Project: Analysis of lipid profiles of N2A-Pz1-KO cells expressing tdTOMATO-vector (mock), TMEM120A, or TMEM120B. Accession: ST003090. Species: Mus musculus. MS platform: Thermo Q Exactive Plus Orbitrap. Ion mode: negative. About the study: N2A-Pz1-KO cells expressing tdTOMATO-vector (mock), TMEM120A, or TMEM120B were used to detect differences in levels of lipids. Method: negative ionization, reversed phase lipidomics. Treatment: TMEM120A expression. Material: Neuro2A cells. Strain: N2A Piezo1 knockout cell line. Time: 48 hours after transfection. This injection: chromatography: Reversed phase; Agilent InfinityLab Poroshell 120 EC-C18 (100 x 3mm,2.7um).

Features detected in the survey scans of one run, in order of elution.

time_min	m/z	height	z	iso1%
11.62	461.2285	8.9e4	-	-
11.62	422.2134	7.3e4	-	-
11.62	213.1495	6.3e4	-	-
11.63	359.2606	2.5e5	-	-
11.63	379.2254	2.2e5	-	-
11.63	341.2040	1.3e5	-	-
11.63	448.2291	1.2e5	-	-
11.63	665.5718	1.0e5	-	-
11.63	455.3161	9.1e4	-	-
11.63	254.2206	9.1e4	-	-
11.64	429.3695	3.8e5	-	-
11.64	327.2539	3.6e5	-	-
11.64	349.2358	2.6e5	-	-
11.64	282.4038	1.3e5	-	-
11.64	457.2762	1.2e5	-	-
11.64	651.6042	1.1e5	-	-
11.64	971.7303	1.0e5	-	-
11.65	403.2851	2.3e5	-	-
11.65	344.2650	1.6e5	-	-
11.65	750.4983	1.5e5	-	-
11.65	889.7275	1.5e5	-	-
11.65	281.3959	1.2e5	-	-
11.65	837.2817	1.1e5	-	-
11.65	673.5999	9.5e4	-	-
11.65	428.3237	9.2e4	-	-
11.66	444.3410	2.5e5	-	-
11.66	419.2833	2.0e5	-	-
11.66	457.3704	1.1e5	-	-
11.66	384.2801	9.8e4	-	-
11.67	453.3350	3.1e5	-	-
11.67	429.3199	1.7e5	-	-
11.67	389.2788	1.5e5	-	-
11.67	327.2903	1.4e5	-	-
11.67	426.2705	1.3e5	-	-
11.67	439.2376	1.1e5	-	-
11.67	213.1860	1.0e5	-	-
11.67	427.2850	9.7e4	-	-
11.67	372.3310	9.2e4	-	-
11.67	455.3320	8.8e4	-	-
11.67	810.2603	7.7e4	-	-
11.68	700.6188	3.4e5	-	-
11.68	366.2259	3.3e5	1	31
11.68	339.2069	2.9e5	-	-
11.68	551.5038	1.3e5	-	-
11.68	567.5166	1.0e5	-	-
11.68	430.3730	9.5e4	-	-
11.68	669.4952	9.3e4	-	-
11.68	480.3538	8.7e4	-	-
11.68	204.9421	8.4e4	-	-
11.68	281.3787	6.7e4	-	-
11.68	437.2671	6.5e4	-	-
11.68	474.3620	2.0e5	-	-
11.68	497.4400	1.7e5	-	-
11.68	613.5201	1.5e5	-	-
11.68	422.2467	1.2e5	-	-
11.68	431.2390	1.2e5	-	-
11.68	250.1448	1.1e5	-	-
11.68	403.3044	8.6e4	-	-
11.68	433.0449	7.8e4	-	-
11.68	443.3547	6.8e4	-	-
11.69	385.2804	3.9e5	-	-
11.69	421.2101	1.7e5	-	-
11.69	392.2554	9.4e4	-	-
11.69	539.3947	9.1e4	-	-
11.69	367.2407	8.6e4	-	-
11.69	513.2418	7.2e4	-	-
11.69	225.1496	6.8e4	-	-
11.69	281.5486	6.1e4	-	-
11.69	240.9786	5.9e4	-	-
11.69	717.5058	5.2e4	-	-
11.70	425.2671	3.6e5	-	-
11.70	438.2918	1.0e5	-	-
11.70	339.2425	6.3e4	-	-
11.70	437.2955	6.3e4	-	-
11.71	465.0088	2.6e5	-	-
11.71	461.0146	1.7e5	-	-
11.71	403.2640	1.6e5	1	42
11.71	435.2589	1.2e5	-	-
11.71	393.2818	9.0e4	-	-
11.71	701.6223	8.2e4	-	-
11.71	494.3612	8.1e4	-	-
11.71	412.2764	7.8e4	-	-
11.71	464.0151	7.4e4	-	-
11.71	487.4112	4.8e4	-	-
11.72	345.2725	1.5e5	-	-
11.72	811.5553	1.1e5	-	-
11.72	239.0597	9.5e4	-	-
11.72	712.3790	8.9e4	-	-
11.72	281.0957	8.4e4	-	-
11.72	423.2073	6.7e4	-	-
11.72	264.0338	5.3e4	-	-
11.73	630.3752	1.9e5	1	37
11.73	436.2922	1.9e5	-	-
11.73	609.2612	1.5e5	-	-
11.73	385.3433	5.2e4	-	-
11.74	609.3969	3.3e5	-	-
11.74	437.2886	3.2e5	-	-
11.74	427.0536	2.4e5	-	-
11.74	417.3582	7.8e4	-	-
11.74	352.2241	5.5e4	-	-
11.74	407.1871	4.7e4	-	-
11.75	429.0506	3.1e5	-	-
11.75	810.5519	2.3e5	-	-
11.75	422.2134	5.5e4	-	-
11.75	411.2511	4.7e4	-	-
11.75	507.2700	1.7e5	1	30
11.75	495.2703	9.3e4	1	27
11.75	361.2358	6.1e4	-	-
11.75	503.2129	6.0e4	-	-
11.76	691.2651	4.7e4	-	-
11.76	441.3696	4.7e4	-	-
11.77	427.2520	9.1e4	-	-
11.77	252.0016	7.4e4	-	-
11.77	1016.7561	7.3e4	1	57
11.77	589.2732	6.2e4	-	-
11.77	208.9909	5.4e4	-	-
11.78	217.0030	3.1e5	-	-
11.78	227.0540	2.8e5	-	-
11.78	463.3638	9.6e4	-	-
11.78	353.3058	8.5e4	-	-
11.78	481.2545	4.8e4	-	-
11.79	431.0478	2.0e5	1	28
11.79	522.4523	1.2e5	1	44
11.79	318.2536	1.2e5	-	-
11.79	595.3976	7.7e4	-	-
11.79	420.2421	6.9e4	-	-
11.79	299.0059	6.7e4	-	-
11.79	666.4712	6.1e4	1	66
11.79	261.0243	5.0e4	-	-
11.80	443.2473	9.4e4	-	-
11.80	498.9696	7.6e4	-	-
11.80	573.4864	6.5e4	-	-
11.80	780.5054	5.5e4	1	63
11.81	374.2767	1.0e5	-	-
11.81	791.4892	9.4e4	-	-
11.81	355.2853	9.2e4	-	-
11.81	958.5284	8.5e4	1	47
11.81	836.5694	7.1e4	1	57
11.81	485.3746	6.1e4	-	-
11.81	881.5065	5.8e4	-	-
11.81	515.2575	5.5e4	-	-
11.82	876.5252	2.2e5	1	54
11.82	465.4312	8.9e4	1	49
11.82	495.4416	6.6e4	-	-
11.83	375.2730	2.2e5	1	20
11.83	433.2548	1.0e5	1	23
11.84	351.2515	3.5e5	1	25
11.84	469.3533	7.0e4	-	-
11.84	856.5382	5.9e4	-	-
11.85	320.2674	9.5e4	-	-
11.86	693.4724	5.9e4	1	35
11.87	583.2451	6.7e4	-	-
11.87	330.2695	5.6e4	-	-
11.87	792.4921	4.7e4	-	-
11.87	373.2747	8.3e4	-	-
11.88	217.0030	2.9e5	-	-
11.89	714.8982	5.1e4	2	100
11.90	218.0315	3.6e5	-	-
11.90	402.9906	5.2e4	-	-
11.90	589.5200	4.9e4	-	-
11.92	204.9424	1.0e5	-	-
11.93	471.2703	2.3e5	-	-
11.93	414.2921	1.8e5	1	14
11.93	371.2773	8.8e4	-	-
11.93	343.2408	7.5e4	-	-
11.93	708.4054	6.8e4	-	-
11.93	805.0114	5.0e4	-	-
11.93	497.3999	4.7e4	-	-
11.94	553.2730	9.4e4	-	-
11.94	903.5439	6.1e4	-	-
11.94	403.2521	2.6e5	1	21
11.94	365.2228	6.7e4	-	-
11.94	720.4444	5.5e4	1	36
11.95	638.4403	3.1e5	1	38
11.95	217.0030	3.0e5	-	-
11.95	821.5398	2.9e5	1	24
11.95	805.4890	7.9e4	-	-
11.95	392.2418	7.8e4	-	-
11.95	709.4867	6.6e4	-	-
11.96	368.2852	9.7e4	-	-
11.96	902.5408	9.4e4	-	-
11.97	591.4029	1.8e5	1	38
11.97	865.5055	9.4e4	1	61
11.97	717.4721	8.6e4	1	51
11.97	370.2853	8.3e4	-	-
11.97	472.2737	6.9e4	-	-
11.97	475.0303	6.7e4	-	-
11.97	981.5231	4.7e4	-	-
11.98	451.2829	8.7e4	-	-
11.98	788.5329	5.1e4	-	-
11.98	459.2704	5.1e4	-	-
11.99	226.0577	1.7e5	-	-
11.99	401.2887	1.5e5	-	-
11.99	708.4832	1.5e5	-	-
11.99	521.3609	1.1e5	1	42
11.99	850.5850	6.2e4	-	-
11.99	932.5242	5.2e4	-	-
12.00	665.4590	1.6e5	1	26
12.00	204.9424	9.3e4	-	-
12.00	377.2672	1.8e5	1	27
12.00	369.3009	1.0e5	-	-
12.00	411.2960	5.7e4	-	-
12.01	536.3717	1.4e5	-	-
12.01	450.3243	9.3e4	-	-
12.02	475.3639	1.8e5	1	32
12.02	746.4599	7.9e4	1	39
12.03	357.2798	3.5e5	1	22
12.03	721.4943	5.8e4	-	-
12.03	423.3053	5.4e4	-	-
12.03	822.5245	5.2e4	-	-
12.03	836.2694	4.6e4	-	-
12.04	403.3428	2.2e5	1	29
12.04	537.3751	5.0e4	-	-
12.05	817.5044	5.8e4	-	-
12.05	478.3182	4.7e4	-	-
12.07	720.4913	2.2e5	-	-
12.07	469.0292	1.2e5	-	-
12.07	373.0104	8.0e4	-	-
12.07	731.5352	7.7e4	1	37
12.07	822.5527	7.4e4	-	-
12.07	808.5729	5.5e4	-	-
12.09	204.9424	9.5e4	-	-
12.11	387.0261	3.1e5	-	-
12.11	234.9758	1.6e5	-	-
12.11	265.0483	7.7e4	-	-
12.11	449.0417	7.1e4	-	-
12.11	644.3908	6.2e4	-	-
12.11	411.3842	5.3e4	-	-
12.11	455.0134	4.8e4	-	-
12.12	201.0255	1.5e5	-	-
12.12	367.0385	1.5e5	-	-
12.12	206.0071	1.1e5	-	-
12.12	291.0073	1.0e5	-	-
12.12	796.5732	5.2e4	1	59
12.13	285.0355	2.3e5	-	-
12.13	280.9787	5.0e4	-	-
12.13	609.9020	4.7e4	-	-
12.13	227.0541	3.4e5	-	-
12.13	855.5064	1.6e5	-	-
12.13	884.5253	6.3e4	-	-
12.13	911.5431	5.3e4	-	-
12.14	743.4874	8.5e4	1	40
12.14	600.4282	6.5e4	-	-
12.14	876.6000	5.9e4	-	-
12.14	470.7560	5.3e4	-	-
12.14	644.4358	5.1e4	-	-
12.15	562.3879	3.9e5	-	-
12.15	780.5422	3.1e5	1	51
12.15	834.5883	2.0e5	1	56
12.15	617.4189	1.3e5	-	-
12.15	611.2769	1.1e5	-	-
12.15	828.5106	9.4e4	-	-
12.15	432.3394	5.5e4	-	-
12.15	735.5017	5.3e4	-	-
12.15	439.3043	5.2e4	-	-
12.15	393.1716	4.9e4	-	-
12.16	539.4143	2.1e5	-	-
12.16	429.3200	7.6e4	-	-
12.16	203.9460	7.4e4	-	-
12.17	883.5219	2.0e5	-	-
12.17	794.5075	1.3e5	-	-
12.17	482.2542	9.1e4	-	-
12.17	429.3007	8.4e4	-	-
12.17	369.2450	8.1e4	-	-
12.17	836.5334	7.2e4	-	-
12.17	808.2451	7.2e4	-	-
12.17	796.5090	6.4e4	-	-
12.18	441.0692	1.5e5	-	-
12.18	391.2945	8.4e4	-	-
12.18	505.2285	7.4e4	-	-
12.19	341.2227	3.5e5	-	-
12.19	477.0274	1.6e5	-	-
12.19	566.5236	1.4e5	-	-
12.19	591.5358	1.2e5	-	-
12.19	607.4212	1.1e5	-	-
12.19	490.8918	1.0e5	-	-
12.19	260.0454	7.7e4	-	-
12.20	591.5243	4.0e5	-	-
12.20	461.2877	2.6e5	-	-
12.20	977.7794	2.2e5	1	55
12.20	633.4373	1.3e5	-	-
12.21	445.3533	3.5e5	-	-
12.21	421.2990	3.2e5	-	-
12.21	387.2961	3.2e5	-	-
12.21	423.2259	2.0e5	-	-
12.21	437.2747	1.9e5	-	-
12.21	463.2442	1.7e5	-	-
12.21	509.2859	1.6e5	-	-
12.21	831.5052	1.4e5	-	-
12.21	445.0634	1.2e5	-	-
12.22	320.2442	3.7e5	-	-
12.22	896.7784	2.3e5	-	-
12.22	266.1512	2.2e5	-	-
12.22	282.9614	1.7e5	-	-
12.22	326.1874	1.5e5	-	-
12.22	233.1546	1.2e5	-	-
12.22	239.0597	1.2e5	-	-
12.23	261.0415	3.9e5	-	-
12.23	351.2515	3.5e5	-	-
12.23	443.0664	2.3e5	-	-
12.23	460.2913	2.1e5	-	-
12.23	450.2450	1.5e5	-	-
12.24	416.2844	4.0e5	-	-
12.24	383.1895	3.6e5	-	-
12.24	387.3286	3.3e5	-	-
12.24	458.2957	3.1e5	-	-
12.24	565.5204	3.0e5	-	-
12.24	321.2798	2.9e5	-	-
12.24	394.2712	2.7e5	-	-
12.24	795.5054	2.2e5	-	-
12.24	322.2411	1.8e5	-	-
12.24	234.0260	1.7e5	-	-
12.24	216.0383	1.6e5	-	-
12.25	673.5295	2.6e5	-	-
12.25	1056.5409	2.4e5	1	55
12.25	827.5077	2.1e5	-	-
12.25	430.8708	2.0e5	-	-
12.25	488.8949	1.9e5	-	-
12.25	260.0454	1.4e5	-	-
12.25	883.5233	1.3e5	-	-
12.25	441.2532	1.2e5	-	-
12.26	693.4732	3.4e5	-	-
12.26	793.5053	2.2e5	-	-
12.26	563.3915	2.0e5	-	-
12.26	381.2485	2.0e5	-	-
12.26	934.2992	1.9e5	-	-
12.26	348.2806	3.7e5	-	-
12.26	835.2638	2.2e5	-	-
12.26	306.0451	1.8e5	-	-
12.27	221.0231	3.9e5	-	-
12.27	512.2444	1.7e5	-	-
12.27	432.3395	1.7e5	-	-
12.28	895.7756	3.6e5	-	-
12.28	459.2921	2.1e5	-	-
12.28	540.5076	2.0e5	-	-
12.28	809.5100	1.3e5	-	-
12.29	423.2590	3.6e5	-	-
12.29	833.2931	2.4e5	-	-
12.29	465.3068	2.2e5	-	-
12.29	754.5303	2.0e5	-	-
12.29	239.1288	1.3e5	-	-
12.30	407.3142	1.6e5	-	-
12.30	312.1717	1.6e5	-	-
12.30	406.3041	1.3e5	-	-
12.30	283.5694	1.0e5	-	-
12.30	525.4714	8.4e4	-	-
12.31	283.2130	3.6e5	-	-
12.31	441.0691	1.4e5	-	-
12.31	422.2625	1.4e5	-	-
12.31	773.5270	1.3e5	-	-
12.32	403.3042	3.7e5	-	-
12.32	470.2543	1.8e5	-	-
12.32	419.2833	1.1e5	-	-
12.32	477.3794	1.1e5	-	-
12.32	345.2564	2.3e5	-	-
12.32	934.5402	2.1e5	-	-
12.32	795.5206	2.0e5	-	-
12.32	430.3395	2.0e5	-	-
12.32	220.9906	1.1e5	-	-
12.32	694.4754	9.4e4	-	-
12.32	213.1496	7.1e4	-	-
12.33	524.4681	2.3e5	-	-
12.33	347.2882	1.9e5	-	-
12.33	386.3321	1.3e5	-	-
12.33	270.2521	1.0e5	-	-
12.33	902.5272	7.6e4	-	-
12.34	369.3007	2.5e5	-	-
12.34	801.4918	1.5e5	-	-
12.34	427.0536	9.8e4	-	-
12.35	303.2330	2.1e5	-	-
12.35	219.0301	1.6e5	-	-
12.35	530.2765	1.5e5	-	-
12.35	533.9998	1.1e5	-	-
12.35	429.3199	1.1e5	-	-
12.35	463.2439	9.6e4	-	-
12.36	754.4661	2.4e5	-	-
12.36	445.3340	1.8e5	-	-
12.36	343.2658	1.2e5	-	-
12.36	482.2541	1.1e5	-	-
12.37	473.2859	3.2e5	1	25
12.37	340.2031	1.1e5	-	-
12.37	387.2729	9.8e4	-	-
12.37	608.3928	7.7e4	-	-
12.37	393.1713	6.8e4	-	-
12.37	201.1132	4.8e4	-	-
12.38	915.5237	3.2e5	-	-
12.38	697.5374	2.5e5	1	42
12.38	471.3689	2.2e5	-	-
12.38	331.2640	1.5e5	-	-
12.38	355.3215	1.3e5	-	-
12.38	483.2618	7.2e4	-	-
12.38	779.5418	6.2e4	-	-
12.38	470.7559	5.5e4	-	-
12.38	940.5295	1.9e5	-	-
12.38	744.6022	1.3e5	-	-
12.38	796.5236	9.6e4	-	-
12.38	561.4862	9.0e4	-	-
12.38	240.9786	6.3e4	-	-
12.38	655.5869	6.1e4	-	-
12.39	841.5261	9.8e4	-	-
